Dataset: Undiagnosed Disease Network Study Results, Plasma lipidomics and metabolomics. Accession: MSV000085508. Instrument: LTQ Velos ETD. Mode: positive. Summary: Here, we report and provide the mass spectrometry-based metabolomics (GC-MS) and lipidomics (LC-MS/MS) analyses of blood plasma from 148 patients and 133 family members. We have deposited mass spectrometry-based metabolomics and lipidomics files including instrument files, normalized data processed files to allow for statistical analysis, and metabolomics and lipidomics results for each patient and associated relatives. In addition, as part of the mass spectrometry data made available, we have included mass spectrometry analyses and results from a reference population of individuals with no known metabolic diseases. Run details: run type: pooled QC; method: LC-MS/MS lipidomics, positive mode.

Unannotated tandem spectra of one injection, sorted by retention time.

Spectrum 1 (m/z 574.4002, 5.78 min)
peak 557.3490 / 388
peak 556.2572 / 226
peak 542.3702 / 69
peak 538.4374 / 46
peak 515.2518 / 38
peak 514.4054 / 35
peak 487.1962 / 250
peak 484.4142 / 45
peak 452.3304 / 999
peak 451.3747 / 397
peak 431.2312 / 75
peak 420.4389 / 341
peak 419.3656 / 152
peak 377.2762 / 40

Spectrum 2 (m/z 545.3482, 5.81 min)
peak 545.3465 / 135
peak 527.4022 / 355
peak 526.2723 / 160
peak 509.4335 / 999
peak 487.1712 / 28
peak 485.2927 / 148
peak 482.9811 / 34
peak 469.4111 / 70
peak 459.3362 / 30
peak 389.2709 / 39
peak 387.3406 / 49
peak 370.2018 / 61
peak 321.1187 / 25
peak 320.2823 / 66

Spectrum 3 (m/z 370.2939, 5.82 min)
peak 353.2960 / 17
peak 352.2810 / 21
peak 339.2180 / 76
peak 328.1479 / 22
peak 314.2083 / 29
peak 311.3187 / 24
peak 244.0829 / 18
peak 227.1906 / 20
peak 217.0711 / 111
peak 199.0085 / 300
peak 154.0795 / 363
peak 123.0235 / 999
peak 98.0833 / 112
peak 95.1210 / 44

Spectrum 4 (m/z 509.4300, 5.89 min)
peak 491.2836 / 50
peak 478.2923 / 274
peak 454.1355 / 59
peak 453.2299 / 161
peak 449.1559 / 16
peak 397.1347 / 16
peak 357.1714 / 21
peak 356.1805 / 999
peak 339.2631 / 19
peak 154.0584 / 236
peak 123.0101 / 36

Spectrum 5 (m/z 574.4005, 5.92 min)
peak 491.0424 / 50
peak 487.2979 / 268
peak 435.5053 / 48
peak 431.2336 / 705
peak 395.2094 / 63
peak 383.8561 / 57
peak 377.1970 / 265
peak 375.1718 / 999
peak 338.9334 / 57
peak 319.2450 / 52
peak 308.7119 / 54
peak 305.9217 / 54
peak 118.9042 / 50
peak 91.9132 / 49

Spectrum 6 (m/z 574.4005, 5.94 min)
peak 557.4084 / 87
peak 556.4109 / 132
peak 555.4460 / 155
peak 542.4189 / 45
peak 514.0330 / 114
peak 487.2200 / 999
peak 452.3770 / 311
peak 451.3569 / 362
peak 444.2437 / 39
peak 431.1381 / 247
peak 420.3084 / 131
peak 419.3575 / 140
peak 377.1787 / 65
peak 375.1456 / 90

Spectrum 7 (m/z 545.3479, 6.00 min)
peak 529.5289 / 145
peak 528.2549 / 75
peak 527.3920 / 357
peak 526.3918 / 228
peak 525.3499 / 228
peak 509.5279 / 999
peak 507.1749 / 63
peak 483.0331 / 112
peak 460.3969 / 114
peak 279.2260 / 37
peak 235.7461 / 86
peak 184.0673 / 105
peak 177.0278 / 138
peak 164.9067 / 140

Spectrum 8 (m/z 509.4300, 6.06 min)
peak 491.2941 / 75
peak 479.3098 / 11
peak 478.3149 / 309
peak 477.3936 / 11
peak 454.1991 / 43
peak 453.2377 / 175
peak 451.1238 / 11
peak 449.1945 / 26
peak 397.7067 / 11
peak 357.3056 / 32
peak 356.2020 / 999
peak 154.0291 / 270
peak 123.0446 / 50

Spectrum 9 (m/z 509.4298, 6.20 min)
peak 500.7261 / 17
peak 491.2982 / 58
peak 479.5176 / 11
peak 478.3671 / 259
peak 473.4257 / 13
peak 449.1457 / 10
peak 356.2133 / 999
peak 154.0500 / 286
peak 123.0888 / 30

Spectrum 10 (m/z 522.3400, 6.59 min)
peak 504.2543 / 844
peak 503.3043 / 153
peak 502.2532 / 40
peak 486.3113 / 23
peak 485.2921 / 22
peak 468.2897 / 10
peak 467.3753 / 12
peak 458.3241 / 13
peak 457.4081 / 16
peak 186.0004 / 264
peak 184.9918 / 419
peak 183.9982 / 999
peak 124.8551 / 21

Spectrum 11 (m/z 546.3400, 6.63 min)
peak 546.3455 / 196
peak 528.3357 / 90
peak 485.2045 / 34
peak 258.1107 / 10
peak 186.0776 / 230
peak 185.9901 / 10
peak 185.0769 / 356
peak 184.0732 / 999
peak 167.9796 / 27
peak 133.0858 / 13
peak 124.9992 / 18
peak 106.1103 / 17
peak 105.1099 / 131
peak 104.1067 / 395

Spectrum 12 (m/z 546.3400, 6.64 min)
peak 529.2854 / 208
peak 528.2695 / 841
peak 527.2872 / 999
peak 526.3970 / 38
peak 485.1993 / 15
peak 185.9975 / 59
peak 185.0183 / 151
peak 184.0037 / 443

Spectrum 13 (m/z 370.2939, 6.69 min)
peak 370.2980 / 586
peak 352.4095 / 200
peak 339.3405 / 58
peak 310.2690 / 24
peak 233.0796 / 21
peak 217.0974 / 122
peak 199.2325 / 234
peak 155.0021 / 22
peak 154.1163 / 435
peak 123.0216 / 999
peak 121.1329 / 19
peak 98.1094 / 133
peak 95.1074 / 37
peak 81.1145 / 92

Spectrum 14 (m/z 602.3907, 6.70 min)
peak 585.3367 / 107
peak 584.4614 / 19
peak 544.2649 / 999
peak 543.3558 / 33
peak 542.2606 / 134
peak 480.3518 / 15

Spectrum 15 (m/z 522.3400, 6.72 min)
peak 505.0500 / 13
peak 504.3173 / 999
peak 503.3311 / 335
peak 502.3543 / 35
peak 486.3551 / 19
peak 485.3755 / 14
peak 468.4301 / 12
peak 458.4743 / 15
peak 186.0350 / 69
peak 185.0512 / 120
peak 184.0388 / 329

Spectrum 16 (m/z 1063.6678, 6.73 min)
peak 544.3390 / 507
peak 543.3248 / 17
peak 542.3226 / 10
peak 526.3283 / 90
peak 520.3391 / 493
peak 502.3288 / 90
peak 485.2541 / 25
peak 484.2509 / 53
peak 483.2480 / 42
peak 337.2729 / 15
peak 258.1098 / 32
peak 184.0731 / 999
peak 124.9996 / 27
peak 104.1067 / 599

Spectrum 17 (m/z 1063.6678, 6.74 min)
peak 1045.5933 / 12
peak 1004.5397 / 21
peak 647.3837 / 258
peak 623.4008 / 217
peak 558.3241 / 54
peak 544.3122 / 999
peak 543.3755 / 96
peak 542.2939 / 55
peak 534.3159 / 63
peak 526.2900 / 150
peak 520.2821 / 851
peak 502.2947 / 141
peak 484.2675 / 17
peak 483.2341 / 12

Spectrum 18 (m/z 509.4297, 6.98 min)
peak 491.2891 / 886
peak 490.3118 / 381
peak 478.3318 / 273
peak 385.2344 / 159
peak 363.4037 / 24
peak 356.2607 / 999
peak 185.0830 / 57
peak 184.0426 / 389
peak 154.0823 / 303
peak 147.0014 / 71
peak 123.0282 / 26
peak 104.0773 / 21

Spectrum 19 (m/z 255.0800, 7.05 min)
peak 255.0836 / 999
peak 213.0368 / 103
peak 123.1167 / 34
peak 98.0960 / 6

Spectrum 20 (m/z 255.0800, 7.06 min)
peak 237.2302 / 81
peak 225.2708 / 24
peak 219.2328 / 18
peak 213.0416 / 38
peak 209.1776 / 32
peak 196.1990 / 33
peak 185.1688 / 18
peak 155.1868 / 16
peak 154.1624 / 26
peak 140.1706 / 16
peak 124.0802 / 41
peak 123.0523 / 673
peak 98.0771 / 61
peak 72.0718 / 999

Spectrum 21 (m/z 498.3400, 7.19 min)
peak 498.3436 / 20
peak 480.3346 / 23
peak 315.2784 / 10
peak 200.1654 / 17
peak 186.0774 / 328
peak 185.0766 / 425
peak 184.0730 / 999
peak 124.9993 / 19
peak 104.1067 / 24

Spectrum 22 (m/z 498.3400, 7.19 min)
peak 480.3208 / 826
peak 479.3263 / 352
peak 478.3167 / 36
peak 186.0251 / 233
peak 185.0325 / 399
peak 184.0475 / 999
peak 124.9368 / 16
peak 103.9760 / 14

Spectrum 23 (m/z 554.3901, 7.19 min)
peak 477.8151 / 416
peak 381.0260 / 483
peak 270.2655 / 391
peak 255.2310 / 999
peak 250.8544 / 391
peak 247.1517 / 403
peak 240.1018 / 467
peak 220.8202 / 407
peak 184.0737 / 957
peak 176.2282 / 383
peak 175.2147 / 420
peak 115.8549 / 395
peak 104.1068 / 817
peak 98.9603 / 383

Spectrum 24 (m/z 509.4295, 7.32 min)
peak 491.2943 / 309
peak 490.4375 / 21
peak 478.3662 / 279
peak 473.3124 / 11
peak 453.2416 / 15
peak 451.2379 / 22
peak 449.2619 / 24
peak 385.3285 / 34
peak 356.2844 / 999
peak 185.0759 / 29
peak 184.1147 / 88
peak 154.0870 / 293
peak 146.9114 / 14
peak 123.1127 / 20

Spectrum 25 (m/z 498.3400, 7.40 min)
peak 498.3453 / 132
peak 480.3352 / 78
peak 479.3325 / 30
peak 315.2803 / 23
peak 314.2765 / 20
peak 313.2741 / 14
peak 186.0775 / 236
peak 185.0767 / 376
peak 184.0732 / 999
peak 124.9997 / 17
peak 106.1105 / 10
peak 105.1100 / 121
peak 104.1068 / 402

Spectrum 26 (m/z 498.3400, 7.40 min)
peak 480.3180 / 346
peak 479.3623 / 999
peak 478.4895 / 27
peak 186.0316 / 26
peak 185.0302 / 125
peak 184.0558 / 346
peak 105.0793 / 33
peak 104.0713 / 97

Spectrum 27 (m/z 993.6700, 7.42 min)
peak 498.3453 / 499
peak 497.3426 / 776
peak 496.3394 / 522
peak 480.3351 / 73
peak 479.3326 / 109
peak 478.3289 / 87
peak 313.2736 / 17
peak 258.1094 / 25
peak 186.0775 / 65
peak 185.0768 / 188
peak 184.0732 / 999
peak 124.9997 / 19
peak 105.1100 / 123
peak 104.1068 / 653

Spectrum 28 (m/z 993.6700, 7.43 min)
peak 975.6682 / 13
peak 934.7488 / 17
peak 601.3945 / 248
peak 600.4051 / 299
peak 599.3947 / 172
peak 512.3396 / 45
peak 511.3320 / 67
peak 510.3368 / 46
peak 498.2962 / 605
peak 497.3147 / 999
peak 496.3309 / 737
peak 480.3021 / 95
peak 479.3125 / 166
peak 478.3015 / 136

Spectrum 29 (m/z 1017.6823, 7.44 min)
peak 522.3548 / 58
peak 504.3446 / 15
peak 496.3392 / 263
peak 478.3285 / 48
peak 184.0731 / 999
peak 124.9997 / 24
peak 104.1068 / 158

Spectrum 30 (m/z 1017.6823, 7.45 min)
peak 958.5613 / 23
peak 679.3323 / 67
peak 625.4108 / 348
peak 536.3459 / 59
peak 522.3124 / 999
peak 510.3340 / 81
peak 504.3370 / 151
peak 496.3121 / 937
peak 478.3224 / 184

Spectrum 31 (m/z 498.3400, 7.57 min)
peak 498.3446 / 192
peak 480.3346 / 100
peak 315.2795 / 25
peak 314.2774 / 14
peak 259.1129 / 10
peak 258.1092 / 14
peak 186.0774 / 314
peak 185.0766 / 406
peak 184.0730 / 999
peak 124.9997 / 16
peak 106.1102 / 16
peak 105.1099 / 141
peak 104.1067 / 452

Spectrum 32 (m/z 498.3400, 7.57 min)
peak 480.2767 / 999
peak 479.3030 / 673
peak 478.2553 / 49
peak 185.9901 / 74
peak 185.0171 / 145
peak 184.0438 / 408
peak 106.1316 / 10
peak 105.0606 / 52
peak 104.0659 / 125

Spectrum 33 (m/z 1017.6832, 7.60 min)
peak 522.3547 / 550
peak 504.3444 / 93
peak 496.3392 / 539
peak 478.3286 / 94
peak 339.2894 / 13
peak 313.2734 / 13
peak 258.1098 / 31
peak 184.0731 / 999
peak 124.9997 / 23
peak 104.1067 / 555

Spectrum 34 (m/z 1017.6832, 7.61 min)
peak 999.5995 / 12
peak 958.4936 / 17
peak 625.3647 / 278
peak 599.3488 / 231
peak 536.3099 / 66
peak 522.3038 / 999
peak 510.2802 / 60
peak 504.2869 / 158
peak 496.2725 / 849
peak 478.2947 / 144

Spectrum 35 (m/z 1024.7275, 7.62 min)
peak 529.3993 / 582
peak 528.3950 / 11
peak 511.3888 / 100
peak 496.3392 / 578
peak 478.3286 / 95
peak 346.3324 / 12
peak 313.2742 / 12
peak 258.1099 / 28
peak 184.0732 / 999
peak 124.9996 / 15
peak 104.1068 / 588

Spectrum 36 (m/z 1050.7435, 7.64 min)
peak 536.3699 / 10
peak 530.3994 / 26
peak 529.3992 / 653
peak 523.3583 / 34
peak 522.3550 / 626
peak 511.3889 / 105
peak 504.3446 / 108
peak 346.3333 / 13
peak 339.2893 / 16
peak 258.1100 / 34
peak 184.0732 / 999
peak 124.9997 / 24
peak 104.1068 / 601

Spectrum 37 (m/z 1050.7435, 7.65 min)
peak 1032.6681 / 13
peak 991.7377 / 20
peak 632.4109 / 294
peak 625.4309 / 265
peak 624.7461 / 16
peak 543.3768 / 58
peak 536.3474 / 68
peak 529.3293 / 999
peak 523.3300 / 22
peak 522.3267 / 994
peak 511.3917 / 163
peak 504.3192 / 168

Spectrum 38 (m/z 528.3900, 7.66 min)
peak 511.2936 / 445
peak 510.2898 / 999
peak 509.3143 / 19
peak 469.2240 / 15
peak 183.9972 / 513
peak 125.0273 / 11

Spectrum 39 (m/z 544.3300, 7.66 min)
peak 544.3370 / 300
peak 485.2634 / 999
peak 339.2892 / 16
peak 184.0732 / 13
peak 146.9818 / 33
peak 104.1068 / 434

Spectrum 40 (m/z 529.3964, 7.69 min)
peak 529.4013 / 12
peak 512.3920 / 111
peak 347.3365 / 25
peak 258.1093 / 20
peak 185.0768 / 217
peak 184.0731 / 999
peak 124.9995 / 11
peak 105.1100 / 88
peak 104.1067 / 398

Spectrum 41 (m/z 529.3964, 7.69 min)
peak 512.3170 / 999
peak 511.3580 / 351
peak 184.9973 / 78
peak 183.9953 / 358

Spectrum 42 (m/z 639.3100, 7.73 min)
peak 639.3114 / 157
peak 583.2483 / 999
peak 582.2460 / 202
peak 527.1854 / 272
peak 526.1824 / 123
peak 525.1820 / 13
peak 471.1238 / 18
peak 470.1238 / 14
peak 395.0915 / 57
peak 394.0886 / 77
peak 393.0864 / 37
peak 339.0291 / 17
peak 338.0272 / 25
peak 337.0231 / 23

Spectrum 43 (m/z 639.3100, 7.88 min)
peak 639.3112 / 161
peak 583.2482 / 999
peak 582.2461 / 218
peak 527.1855 / 272
peak 526.1824 / 137
peak 525.1722 / 19
peak 471.1219 / 24
peak 470.1200 / 20
peak 395.0910 / 64
peak 394.0893 / 79
peak 393.0864 / 40
peak 339.0286 / 22
peak 338.0274 / 25
peak 337.0245 / 26

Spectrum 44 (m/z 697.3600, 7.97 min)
peak 679.4556 / 21
peak 678.8320 / 19
peak 665.4453 / 20
peak 659.2371 / 56
peak 639.2961 / 144
peak 638.3662 / 195
peak 637.3234 / 999
peak 634.2642 / 25
peak 594.1813 / 38
peak 577.4533 / 18
peak 561.4159 / 28
peak 544.3658 / 28
peak 500.3286 / 25
peak 370.6954 / 22

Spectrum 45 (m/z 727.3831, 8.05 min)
peak 727.3879 / 84
peak 669.3308 / 999
peak 613.2681 / 731
peak 557.2039 / 175
peak 537.8443 / 27
peak 499.6732 / 32
peak 467.0250 / 31
peak 369.1821 / 362
peak 358.7143 / 26
peak 313.1229 / 48
peak 243.1931 / 27
peak 165.9320 / 33
peak 160.0064 / 25
peak 128.8975 / 29

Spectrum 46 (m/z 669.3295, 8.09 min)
peak 669.3315 / 489
peak 613.2686 / 999
peak 557.2056 / 526
peak 501.1438 / 34
peak 383.1984 / 32
peak 369.1824 / 953
peak 353.1875 / 25
peak 339.1716 / 31
peak 313.1198 / 267
peak 283.1091 / 105
peak 245.0936 / 71
peak 227.0466 / 22
peak 189.0312 / 23
peak 181.0259 / 158

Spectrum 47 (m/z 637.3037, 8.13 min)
peak 637.3044 / 146
peak 581.2423 / 999
peak 525.1795 / 359
peak 469.1169 / 35
peak 393.0861 / 155
peak 337.0236 / 60
peak 295.1092 / 11
peak 239.0465 / 13
peak 200.1642 / 14
peak 147.1167 / 12

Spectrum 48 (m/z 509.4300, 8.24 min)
peak 492.2725 / 999
peak 478.4080 / 40
peak 466.2100 / 24
peak 430.6622 / 10
peak 356.3090 / 121
peak 183.9865 / 194
peak 154.0774 / 37
peak 104.1409 / 22

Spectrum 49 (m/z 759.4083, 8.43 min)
peak 701.3563 / 164
peak 677.4050 / 24
peak 639.4682 / 20
peak 401.2082 / 999
peak 371.1935 / 28
peak 345.1482 / 22
peak 301.1545 / 27
peak 284.2651 / 14
peak 283.2624 / 42
peak 245.0934 / 166
peak 241.0625 / 102
peak 189.0313 / 25
peak 184.0732 / 67
peak 164.9206 / 62

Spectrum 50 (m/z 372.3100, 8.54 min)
peak 283.2627 / 999
peak 124.1199 / 115
peak 123.1167 / 157

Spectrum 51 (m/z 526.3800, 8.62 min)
peak 526.3764 / 100
peak 508.3663 / 37
peak 470.1230 / 12
peak 341.3257 / 16
peak 186.0774 / 276
peak 185.0767 / 380
peak 184.0731 / 999
peak 105.1095 / 13
peak 104.1067 / 47

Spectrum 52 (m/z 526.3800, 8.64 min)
peak 509.2971 / 41
peak 508.3354 / 915
peak 507.3561 / 138
peak 506.4389 / 32
peak 327.1659 / 14
peak 186.0177 / 248
peak 185.0130 / 409
peak 184.0055 / 999
peak 124.9122 / 20

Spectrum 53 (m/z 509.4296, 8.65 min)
peak 492.4352 / 12
peak 491.3909 / 77
peak 478.2768 / 292
peak 473.3612 / 17
peak 466.2331 / 25
peak 450.3350 / 18
peak 449.3040 / 73
peak 448.3332 / 20
peak 356.2411 / 999
peak 198.0777 / 24
peak 154.0488 / 313
peak 123.0723 / 23
peak 105.0512 / 29
peak 104.0361 / 64

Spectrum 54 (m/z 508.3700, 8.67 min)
peak 499.8472 / 72
peak 491.3938 / 139
peak 490.2505 / 223
peak 489.3404 / 123
peak 478.3423 / 90
peak 472.2888 / 50
peak 450.2474 / 64
peak 449.3280 / 381
peak 448.1892 / 999
peak 447.1935 / 196
peak 356.3091 / 369
peak 184.0953 / 111
peak 154.1540 / 150
peak 104.0089 / 628

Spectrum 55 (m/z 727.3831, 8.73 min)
peak 710.4966 / 362
peak 709.3808 / 441
peak 700.2076 / 263
peak 691.2642 / 382
peak 669.4004 / 999
peak 668.6873 / 789
peak 667.2726 / 271
peak 645.2040 / 315
peak 640.2693 / 251
peak 610.9780 / 482
peak 607.3613 / 402
peak 386.2824 / 281
peak 244.1619 / 267
peak 202.0629 / 186

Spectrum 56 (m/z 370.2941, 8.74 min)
peak 339.3192 / 95
peak 259.3064 / 21
peak 233.2015 / 26
peak 217.1228 / 80
peak 204.2145 / 27
peak 199.1723 / 234
peak 161.1027 / 20
peak 154.1589 / 262
peak 136.1349 / 21
peak 123.0114 / 999
peak 121.0889 / 40
peak 109.1181 / 25
peak 95.0514 / 29
peak 79.0783 / 23

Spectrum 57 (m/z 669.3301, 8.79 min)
peak 669.3300 / 450
peak 613.2682 / 999
peak 557.2051 / 527
peak 501.1438 / 41
peak 383.1978 / 39
peak 369.1821 / 957
peak 353.1873 / 22
peak 339.1722 / 27
peak 313.1196 / 271
peak 283.1089 / 103
peak 245.0934 / 70
peak 227.0463 / 30
peak 189.0311 / 22
peak 181.0258 / 155

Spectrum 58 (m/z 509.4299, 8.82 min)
peak 492.2369 / 19
peak 491.1767 / 90
peak 479.3967 / 16
peak 478.4256 / 243
peak 477.3546 / 12
peak 466.3875 / 19
peak 451.1380 / 16
peak 449.3343 / 14
peak 448.2820 / 19
peak 445.3476 / 17
peak 357.3013 / 20
peak 356.2374 / 999
peak 154.0804 / 250
peak 123.1280 / 30

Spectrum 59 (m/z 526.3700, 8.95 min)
peak 526.3767 / 158
peak 508.3658 / 89
peak 507.3634 / 27
peak 343.3105 / 26
peak 342.3073 / 16
peak 258.1093 / 13
peak 186.0774 / 236
peak 185.0766 / 346
peak 184.0730 / 999
peak 124.9995 / 16
peak 106.1102 / 14
peak 105.1099 / 127
peak 104.1067 / 408

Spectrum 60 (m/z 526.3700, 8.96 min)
peak 508.2801 / 999
peak 507.3114 / 967
peak 506.3320 / 52
peak 186.0083 / 70
peak 184.9907 / 167
peak 183.9801 / 490
peak 124.8725 / 19
